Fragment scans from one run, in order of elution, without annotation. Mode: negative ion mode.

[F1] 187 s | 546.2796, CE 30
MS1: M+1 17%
peak_mz  norm. int.
143.965  23
163.076  100
164.080  64
192.911  22
204.904  20
279.233  28
280.236  30
281.240  46
282.968  20
296.258  20
382.958  22
450.135  23

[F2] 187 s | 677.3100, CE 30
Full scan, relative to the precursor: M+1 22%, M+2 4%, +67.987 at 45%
peak_mz  norm. int.
75.965  7
112.985  100
148.808  9
148.831  36
148.844  13
148.855  10
179.958  7
194.998  6
335.048  7
358.069  8
463.161  7
527.667  6

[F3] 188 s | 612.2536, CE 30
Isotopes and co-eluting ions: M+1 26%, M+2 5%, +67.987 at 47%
peak_mz  norm. int.
132.836  3
139.899  3
184.117  3
279.233  100
284.873  3
429.365  3
476.278  42
488.368  4
544.265  5

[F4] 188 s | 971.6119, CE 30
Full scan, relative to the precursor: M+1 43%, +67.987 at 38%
peak_mz  norm. int.
180.062  8
265.292  8
279.233  100
340.125  9
345.188  9
383.293  11
407.721  8
467.763  8
469.899  8
476.278  27
547.639  8
709.195  8
757.039  9
848.859  9

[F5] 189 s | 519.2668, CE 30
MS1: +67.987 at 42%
peak_mz  norm. int.
112.985  2
127.051  4
133.028  1
145.061  4
148.162  1
192.245  2
204.983  1
250.977  1
261.042  1
321.291  2
359.325  1
365.281  3
383.292  100
461.039  1

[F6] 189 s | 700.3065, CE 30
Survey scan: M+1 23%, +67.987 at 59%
peak_mz  norm. int.
112.986  100
152.980  13
207.181  15
236.890  11
519.541  12
611.120  13

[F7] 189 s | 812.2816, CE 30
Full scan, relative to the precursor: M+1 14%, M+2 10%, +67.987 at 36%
peak_mz  norm. int.
107.871  12
112.986  100
120.950  10
148.811  12
148.820  33
148.829  55
148.838  43
148.847  27
148.856  17
148.865  18
180.973  18
234.100  12
248.961  19
294.845  12

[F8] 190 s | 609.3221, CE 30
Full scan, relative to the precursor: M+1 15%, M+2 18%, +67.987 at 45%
peak_mz  norm. int.
110.068  7
112.985  100
113.989  6
118.885  7
148.113  6
162.960  7
414.180  7
438.443  8
485.284  13
486.286  23
520.932  7

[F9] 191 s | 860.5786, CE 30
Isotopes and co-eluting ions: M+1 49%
peak_mz  norm. int.
96.001  8
127.018  9
150.841  8
163.808  8
188.080  8
219.074  8
279.233  100
418.320  9
476.276  17
686.031  9

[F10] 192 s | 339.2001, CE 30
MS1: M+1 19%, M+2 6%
peak_mz  norm. int.
104.017  2
104.892  1
145.070  1
145.163  2
183.013  2
191.011  2
252.842  1
293.213  2
295.264  2
321.244  2
339.200  100

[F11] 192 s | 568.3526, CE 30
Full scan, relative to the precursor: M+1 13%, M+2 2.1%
peak_mz  norm. int.
168.043  1
225.073  1
242.081  3
243.084  2
281.249  90
282.252  99
283.255  100
506.325  2
507.329  2
508.331  19

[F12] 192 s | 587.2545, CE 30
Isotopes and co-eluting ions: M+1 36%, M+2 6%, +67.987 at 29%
peak_mz  norm. int.
78.943  8
109.938  7
123.014  8
213.182  8
224.890  8
302.277  8
383.291  100
396.971  9
408.661  9
465.282  9

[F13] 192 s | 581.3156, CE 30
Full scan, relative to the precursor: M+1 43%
peak_mz  norm. int.
90.060  9
128.075  9
166.041  10
175.229  9
186.013  10
196.947  10
229.859  11
288.286  11
449.235  11
467.245  54
485.283  100

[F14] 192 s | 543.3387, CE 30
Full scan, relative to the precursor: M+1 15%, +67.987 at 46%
peak_mz  norm. int.
83.870  17
115.891  17
144.123  18
183.045  18
255.233  42
256.237  100
257.240  29
258.241  56
407.294  28
418.370  19
420.338  17
427.511  18
474.304  16
483.319  39

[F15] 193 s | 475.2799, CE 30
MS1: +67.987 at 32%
peak_mz  norm. int.
127.051  26
145.061  32
148.806  18
148.815  34
148.825  27
148.833  76
148.843  39
148.851  35
148.860  25
148.887  18
339.201  21
345.292  28
407.291  100
453.224  19

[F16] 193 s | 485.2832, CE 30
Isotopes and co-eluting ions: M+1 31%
peak_mz  norm. int.
173.487  1
485.283  100

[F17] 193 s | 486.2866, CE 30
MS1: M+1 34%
peak_mz  norm. int.
159.024  1
230.015  1
262.863  1
404.057  1
406.032  1
406.166  1
486.286  100

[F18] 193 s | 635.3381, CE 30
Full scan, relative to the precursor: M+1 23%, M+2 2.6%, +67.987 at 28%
peak_mz  norm. int.
112.985  100
113.989  8
238.169  2
281.248  3
282.251  3
497.237  2
591.131  2

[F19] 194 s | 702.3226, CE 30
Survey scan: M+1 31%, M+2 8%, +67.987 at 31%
peak_mz  norm. int.
108.051  2
112.986  100
131.862  2
137.132  2
139.136  2
180.973  3
185.143  2
186.860  2
192.849  2
281.249  5
509.891  2
516.802  2
550.371  2
658.832  2

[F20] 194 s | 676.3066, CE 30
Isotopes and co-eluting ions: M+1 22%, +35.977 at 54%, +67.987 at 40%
peak_mz  norm. int.
89.053  34
112.985  100
172.099  30
219.280  34
341.969  29
407.330  30
562.246  31
575.072  31
604.570  28
606.122  29
638.092  29

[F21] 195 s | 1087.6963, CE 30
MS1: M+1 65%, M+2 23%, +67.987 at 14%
peak_mz  norm. int.
242.080  3
281.249  100
506.325  49

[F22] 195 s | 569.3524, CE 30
peak_mz  norm. int.
243.083  2
244.085  2
281.249  39
282.252  100
283.255  60
284.258  46
507.329  2
508.333  2
509.334  15

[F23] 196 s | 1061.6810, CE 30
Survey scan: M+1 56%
peak_mz  norm. int.
152.917  4
195.885  3
234.730  4
242.080  3
255.233  59
274.342  3
281.249  100
480.310  69
506.325  49
511.558  3
543.371  4
597.320  3
696.295  4
953.211  4

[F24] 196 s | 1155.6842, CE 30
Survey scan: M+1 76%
peak_mz  norm. int.
112.985  100
281.248  32
405.803  5
438.952  5
454.874  5
492.522  5
506.326  11
515.655  5
524.726  5

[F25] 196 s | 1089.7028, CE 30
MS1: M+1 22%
peak_mz  norm. int.
159.850  2
242.079  3
243.083  2
281.249  100
282.252  79
283.255  19
406.694  2
406.727  2
506.326  28
507.328  35
508.331  23
753.703  2
859.347  2
993.496  2

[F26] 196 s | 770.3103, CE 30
peak_mz  norm. int.
79.096  16
112.985  100
148.809  20
148.818  30
148.829  62
148.839  53
148.850  25
148.860  24
210.048  17
237.165  14
394.079  15
446.962  15
487.060  16
528.037  15

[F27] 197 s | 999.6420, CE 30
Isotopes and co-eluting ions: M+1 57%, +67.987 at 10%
peak_mz  norm. int.
214.048  2
281.249  100
478.294  18

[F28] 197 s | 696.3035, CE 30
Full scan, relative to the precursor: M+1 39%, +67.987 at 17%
peak_mz  norm. int.
113.019  3
146.961  37
174.956  100
524.146  3
536.226  3
628.265  3

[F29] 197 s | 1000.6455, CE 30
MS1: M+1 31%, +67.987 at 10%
peak_mz  norm. int.
196.038  1
214.049  3
281.249  100
282.252  57
478.294  14
479.298  12

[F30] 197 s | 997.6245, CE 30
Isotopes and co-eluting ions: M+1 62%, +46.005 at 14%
peak_mz  norm. int.
149.177  5
170.142  5
170.851  6
279.233  100
281.249  26
407.073  5
476.278  33
478.295  7
540.674  5
617.717  5
636.364  5
757.583  6
784.016  6
865.509  5

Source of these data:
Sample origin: Helicoverpa armigera
Instrument: Thermo Fusion Tribrid Orbitrap
Method: negative mode
Treatment: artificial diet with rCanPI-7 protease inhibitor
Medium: artificial diet
Material: whole larvae
Time: late response (48 h)
Sample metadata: sample source: Late
Data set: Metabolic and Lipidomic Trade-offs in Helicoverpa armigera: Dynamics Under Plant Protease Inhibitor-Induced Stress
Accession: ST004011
